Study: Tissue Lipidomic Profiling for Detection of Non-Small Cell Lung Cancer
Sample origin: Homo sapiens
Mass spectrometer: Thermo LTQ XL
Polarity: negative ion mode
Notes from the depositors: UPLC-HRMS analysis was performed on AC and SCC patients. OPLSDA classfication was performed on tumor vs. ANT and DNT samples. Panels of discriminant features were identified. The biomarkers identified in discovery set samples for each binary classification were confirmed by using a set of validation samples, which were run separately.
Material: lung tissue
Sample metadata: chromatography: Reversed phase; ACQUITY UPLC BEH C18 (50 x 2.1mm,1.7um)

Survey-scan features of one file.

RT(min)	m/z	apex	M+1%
8.67	160.9978	1.7e5	-
8.67	538.5191	1.6e5	-
8.67	136.0137	1.3e5	-
8.67	201.9882	7.1e4	-
8.67	784.9569	6.8e4	92
8.67	950.5957	6.3e4	-
8.67	749.5802	5.5e4	-
8.67	898.5782	5.2e4	-
8.69	701.5081	1.5e5	-
8.69	212.0202	1.1e5	-
8.69	576.4938	9.3e4	-
8.69	912.5677	9.1e4	-
8.69	177.0040	8.6e4	-
8.69	789.1471	5.4e4	-
8.69	265.1474	5.2e4	-
8.69	746.5681	4.8e4	-
8.69	197.0091	4.5e4	-
8.69	231.0149	4.2e4	-
8.71	169.0142	2.6e5	-
8.71	789.6223	1.4e5	-
8.71	796.5860	8.0e4	-
8.71	829.6421	6.8e4	-
8.71	166.0141	4.5e4	-
8.71	151.0385	4.3e4	-
8.71	231.9990	4.3e4	-
8.73	712.5267	1.7e5	-
8.73	800.5539	1.1e5	-
8.73	854.6475	5.7e4	-
8.73	892.5916	4.6e4	-
8.75	187.9406	4.1e5	-
8.75	789.4704	1.7e5	-
8.75	249.9772	1.1e5	-
8.75	759.5172	1.0e5	-
8.75	846.5456	7.3e4	-
8.75	218.0097	6.1e4	-
8.75	135.9695	5.3e4	-
8.75	109.9979	4.5e4	-
8.75	664.5116	4.1e4	-
8.77	151.0134	1.0e5	-
8.77	271.2272	8.1e4	-
